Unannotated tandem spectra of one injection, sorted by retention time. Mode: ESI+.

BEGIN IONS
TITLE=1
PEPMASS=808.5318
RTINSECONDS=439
808.541 999
780.545 187
662.387 183
324.228 114
318.251 70
156.106 69
100.110 55
354.266 45
352.265 44
145.052 38
225.162 36
485.317 35
451.325 25
197.163 22
END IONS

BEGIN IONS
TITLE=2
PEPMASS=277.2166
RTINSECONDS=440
277.213 999
93.071 506
95.049 454
81.035 382
81.070 290
119.090 288
67.055 288
147.118 285
109.099 276
105.069 240
79.055 183
91.057 154
55.056 152
151.114 144
53.040 139
77.039 129
179.144 118
83.086 107
143.086 105
133.101 102
69.072 85
41.043 75
95.085 72
145.105 71
105.076 60
83.048 27
END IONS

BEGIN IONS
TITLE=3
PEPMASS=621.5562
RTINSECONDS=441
296.257 999
279.220 324
308.287 312
298.312 223
324.297 175
296.275 167
105.070 166
568.430 154
324.276 116
107.048 50
233.226 49
END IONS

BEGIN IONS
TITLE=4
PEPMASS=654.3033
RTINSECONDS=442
654.298 999
163.073 152
298.271 149
133.064 122
145.066 96
307.131 93
295.122 91
619.234 66
237.214 61
121.069 58
195.079 55
189.087 55
131.053 30
214.178 19
161.057 17
107.046 14
END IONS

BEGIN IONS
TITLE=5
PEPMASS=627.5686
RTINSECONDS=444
330.304 999
280.264 438
298.272 422
330.167 350
349.295 262
207.038 201
263.234 114
74.061 98
330.340 95
281.241 88
274.279 87
298.285 76
285.235 30
END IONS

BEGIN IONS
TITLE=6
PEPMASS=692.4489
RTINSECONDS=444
395.179 999
320.258 297
395.205 52
END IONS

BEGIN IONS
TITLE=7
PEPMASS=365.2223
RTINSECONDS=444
365.221 999
188.109 234
82.067 133
206.119 96
117.069 90
91.057 87
206.109 80
319.210 71
205.136 63
284.173 40
80.053 36
79.057 32
107.047 25
161.106 20
150.093 19
136.076 9
120.085 9
END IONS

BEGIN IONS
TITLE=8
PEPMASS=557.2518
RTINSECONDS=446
557.259 999
121.067 244
151.075 114
233.083 113
181.071 112
185.132 101
163.037 94
133.067 85
151.037 80
149.074 68
297.244 64
297.261 64
67.058 61
191.030 51
79.059 49
155.010 46
143.090 44
135.123 43
107.054 38
93.070 36
215.067 27
137.062 22
END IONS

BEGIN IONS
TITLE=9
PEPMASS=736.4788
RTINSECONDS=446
298.269 999
280.268 600
263.244 336
439.214 231
233.083 190
383.150 162
439.228 116
123.115 61
439.189 58
97.099 54
END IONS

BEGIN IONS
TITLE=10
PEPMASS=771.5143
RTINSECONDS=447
754.502 999
754.468 618
736.497 243
373.192 156
355.179 133
623.385 124
736.456 107
481.374 92
468.250 91
258.159 76
755.472 74
726.484 70
241.233 65
596.394 64
641.391 53
399.230 52
369.189 50
486.269 46
486.300 46
451.314 44
524.322 36
274.119 35
269.225 34
468.271 34
623.400 26
581.335 25
581.363 25
554.331 25
END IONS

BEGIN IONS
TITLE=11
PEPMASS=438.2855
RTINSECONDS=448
217.157 999
325.180 497
265.158 266
251.143 235
193.085 201
167.071 193
233.137 187
185.133 184
293.152 155
287.135 146
157.101 125
189.071 125
357.207 120
250.132 107
282.159 107
163.071 104
207.109 98
438.279 95
170.107 95
169.087 94
218.112 94
159.063 91
263.111 88
245.101 85
107.050 84
200.118 77
197.082 76
225.123 75
91.054 73
261.130 73
93.072 70
161.053 69
155.080 68
141.090 65
304.230 63
239.141 63
END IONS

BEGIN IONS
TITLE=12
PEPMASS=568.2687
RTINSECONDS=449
80.049 999
489.239 288
119.052 237
105.070 230
489.216 173
550.495 122
233.104 106
205.067 99
127.107 78
119.045 76
369.165 67
249.111 27
END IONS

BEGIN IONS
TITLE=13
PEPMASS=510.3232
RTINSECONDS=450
510.322 999
299.166 953
213.091 136
475.213 113
181.087 111
133.061 78
175.081 68
166.163 67
119.050 51
237.108 48
201.095 44
107.052 43
163.081 40
147.084 38
81.072 37
281.160 35
121.100 34
257.162 33
251.103 33
107.086 32
105.071 32
133.105 24
119.086 23
END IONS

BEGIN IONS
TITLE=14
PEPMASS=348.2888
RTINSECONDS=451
348.288 999
133.065 263
105.071 148
107.051 130
163.076 118
181.089 75
145.065 67
121.065 41
91.053 38
147.080 37
181.071 33
128.063 28
115.048 27
119.085 10
57.038 9
189.167 8
END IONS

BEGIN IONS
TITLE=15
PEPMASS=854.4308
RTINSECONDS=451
351.121 999
453.190 713
319.092 354
735.351 203
421.150 172
717.319 134
336.104 87
513.202 78
352.125 59
323.137 56
854.427 54
471.188 54
323.116 50
615.248 46
557.276 44
308.102 44
276.073 31
453.214 27
421.173 26
369.137 24
355.121 24
89.061 24
291.108 21
END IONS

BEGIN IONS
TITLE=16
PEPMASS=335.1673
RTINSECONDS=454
233.100 999
139.056 821
97.011 365
107.049 362
79.054 311
205.071 250
163.021 223
215.085 128
57.075 99
335.172 80
176.027 58
135.024 51
107.089 45
END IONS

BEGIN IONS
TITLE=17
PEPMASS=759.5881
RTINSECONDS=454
462.320 999
240.124 451
280.273 80
463.316 73
298.279 66
194.117 40
623.401 36
194.123 27
209.076 21
END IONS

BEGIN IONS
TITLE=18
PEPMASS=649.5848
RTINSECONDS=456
324.288 999
307.263 379
245.219 78
109.102 61
325.295 45
147.121 40
319.227 30
95.084 28
123.121 28
320.264 23
289.257 21
END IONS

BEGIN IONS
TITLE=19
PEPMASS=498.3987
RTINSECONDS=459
481.366 999
89.062 375
498.392 324
177.110 241
133.086 158
85.103 154
287.256 123
416.121 118
327.205 118
71.088 116
45.036 88
223.109 87
163.020 74
147.116 70
133.063 67
201.071 62
199.201 61
109.101 45
221.137 43
155.179 36
107.049 30
107.084 30
END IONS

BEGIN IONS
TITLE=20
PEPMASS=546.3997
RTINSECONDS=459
529.365 999
89.061 370
291.230 340
403.232 333
133.087 277
177.115 199
247.208 163
165.092 144
121.065 137
85.104 122
335.256 121
45.038 86
209.110 72
209.127 60
529.414 57
149.096 51
231.183 51
220.125 49
71.086 42
131.071 38
217.159 37
87.046 35
379.277 32
315.164 29
123.083 28
105.082 26
57.073 25
221.141 25
95.085 24
211.135 24
END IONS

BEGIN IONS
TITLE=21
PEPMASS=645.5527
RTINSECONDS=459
348.286 999
320.256 880
349.286 199
346.269 64
320.229 51
302.241 41
319.242 32
347.281 28
348.235 23
END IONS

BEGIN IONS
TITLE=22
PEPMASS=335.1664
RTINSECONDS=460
139.057 999
251.108 797
233.100 596
147.024 335
97.012 327
205.072 313
77.042 222
107.053 214
128.063 195
57.076 139
119.089 138
175.031 122
260.859 111
189.072 95
135.039 80
129.071 78
111.030 73
215.090 67
105.072 47
135.026 27
93.074 22
79.054 20
END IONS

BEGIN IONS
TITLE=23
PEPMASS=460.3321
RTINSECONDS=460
381.291 999
297.196 468
339.247 378
255.152 262
213.103 147
136.115 70
94.068 55
442.233 53
442.316 53
80.053 42
442.357 40
END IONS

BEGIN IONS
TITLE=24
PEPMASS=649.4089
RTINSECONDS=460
324.290 999
307.265 377
177.056 202
195.065 90
409.343 69
289.251 65
213.166 64
341.230 63
149.131 60
323.287 52
507.352 52
203.182 51
81.072 45
141.127 43
307.202 40
201.161 38
320.251 38
145.031 34
137.134 34
353.263 32
445.185 32
437.347 32
319.195 31
391.342 30
109.103 30
234.100 26
507.312 26
259.176 25
257.146 24
437.321 24
233.103 23
226.219 23
67.057 22
308.291 20
308.265 20
END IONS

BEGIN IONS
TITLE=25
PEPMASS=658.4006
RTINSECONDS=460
346.268 999
387.269 486
307.262 342
165.096 205
145.050 160
97.031 148
362.231 135
355.216 100
324.282 96
658.410 91
605.401 87
227.209 80
225.227 80
362.250 67
324.296 63
307.251 62
123.121 59
109.104 56
369.258 51
369.239 34
END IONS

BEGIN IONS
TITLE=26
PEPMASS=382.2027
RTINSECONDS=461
256.155 999
340.241 803
214.099 723
298.203 702
213.102 637
94.066 505
297.194 351
336.227 320
255.154 256
340.254 241
81.067 209
298.184 201
293.174 149
137.119 136
95.072 85
77.042 77
136.115 68
339.249 54
336.202 53
END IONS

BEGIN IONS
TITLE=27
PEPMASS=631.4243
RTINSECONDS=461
307.190 999
289.179 412
335.194 257
307.210 246
191.108 130
123.044 125
177.086 125
205.069 107
347.269 105
325.224 101
319.223 100
307.269 98
167.033 97
263.207 30
177.052 25
END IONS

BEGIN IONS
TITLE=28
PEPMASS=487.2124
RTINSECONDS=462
403.113 999
445.163 283
487.207 274
387.088 203
402.114 107
444.158 90
385.096 84
469.351 77
401.109 71
134.104 33
81.072 32
95.088 31
195.117 30
121.104 23
END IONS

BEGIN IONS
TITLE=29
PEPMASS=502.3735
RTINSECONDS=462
485.340 999
502.367 882
359.211 620
89.061 358
133.086 317
291.228 258
121.066 245
485.362 202
315.181 198
247.203 196
209.115 162
71.088 150
165.090 143
177.115 131
93.070 114
291.253 101
467.289 85
417.281 81
382.191 77
149.099 64
45.036 53
177.102 52
87.042 49
85.102 49
147.082 48
335.257 48
122.096 44
221.144 39
485.299 29
165.053 25
253.144 21
END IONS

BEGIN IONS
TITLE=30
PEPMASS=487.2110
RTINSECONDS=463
403.118 999
445.166 743
487.214 457
387.075 184
463.283 134
205.067 119
469.323 90
403.146 83
387.102 61
402.104 42
95.087 41
END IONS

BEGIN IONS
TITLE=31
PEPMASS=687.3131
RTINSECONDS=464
451.152 999
483.174 536
585.238 231
585.262 230
137.059 209
322.118 202
483.198 197
436.129 174
321.108 171
297.110 144
390.231 118
161.057 105
199.072 101
420.141 98
483.147 92
346.266 89
261.100 77
419.121 73
418.116 73
280.264 60
261.087 58
163.080 46
288.082 41
281.245 40
81.074 32
419.134 24
321.125 21
END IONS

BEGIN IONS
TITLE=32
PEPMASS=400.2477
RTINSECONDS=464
400.244 999
312.228 882
208.057 472
340.227 243
188.108 217
177.162 140
298.107 91
107.085 54
354.216 50
END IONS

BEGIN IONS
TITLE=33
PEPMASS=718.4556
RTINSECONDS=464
346.271 999
701.625 827
665.608 786
665.572 600
395.179 576
683.604 400
384.320 371
401.355 219
384.342 143
395.193 115
348.285 109
384.293 86
179.145 78
320.103 52
682.589 38
401.323 29
239.170 23
END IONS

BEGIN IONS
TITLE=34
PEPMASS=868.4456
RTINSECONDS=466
351.120 999
717.318 383
453.193 342
453.212 267
319.098 245
453.178 241
571.326 228
323.125 171
421.160 147
749.350 130
571.296 57
481.187 52
352.134 45
199.072 34
END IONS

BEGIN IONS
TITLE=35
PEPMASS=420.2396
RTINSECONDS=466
107.052 999
73.065 743
107.089 600
133.067 501
385.297 379
163.071 370
119.090 316
73.030 82
END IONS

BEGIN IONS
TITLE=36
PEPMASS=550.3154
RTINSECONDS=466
219.178 999
261.194 821
233.164 758
120.082 755
261.162 753
522.359 721
119.085 652
409.233 487
289.200 460
262.205 414
403.278 392
437.257 377
121.084 362
290.195 282
234.164 252
114.131 224
305.217 210
262.167 195
364.225 172
184.080 163
86.098 140
115.133 129
262.191 97
392.230 89
135.081 70
408.228 61
402.274 60
81.069 54
END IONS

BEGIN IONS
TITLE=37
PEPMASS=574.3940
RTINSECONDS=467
574.390 999
557.286 546
119.089 479
374.200 170
421.206 136
297.178 114
125.096 99
71.087 93
193.130 92
103.022 89
149.033 81
73.033 56
149.131 54
137.136 52
403.236 44
89.063 42
189.160 30
END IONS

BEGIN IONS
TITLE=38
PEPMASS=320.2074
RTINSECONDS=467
121.014 999
285.177 689
203.094 638
119.001 226
120.070 127
303.171 121
104.983 77
75.029 60
292.205 59
137.009 54
219.082 51
274.195 29
END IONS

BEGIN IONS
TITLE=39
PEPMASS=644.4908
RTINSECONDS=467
644.488 999
348.284 410
459.290 354
347.268 294
346.271 264
89.060 207
133.090 181
609.408 156
459.273 152
247.239 99
177.111 84
346.295 59
407.299 32
99.083 16
END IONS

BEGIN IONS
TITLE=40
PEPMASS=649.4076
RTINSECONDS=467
324.286 999
649.401 945
437.352 537
195.064 517
177.054 377
307.261 300
631.406 287
145.026 275
413.133 232
159.115 216
437.330 179
203.175 163
346.266 133
411.321 116
173.131 113
325.310 103
319.239 102
133.099 66
411.306 58
391.333 56
121.099 47
209.195 41
207.175 41
109.102 30
END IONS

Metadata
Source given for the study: unidentified soil organisms
Acquired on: TripleTOF 5600
Study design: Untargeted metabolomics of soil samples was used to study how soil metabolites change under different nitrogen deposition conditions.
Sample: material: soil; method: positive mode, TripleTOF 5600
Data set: Nitrogen deposition soil samples
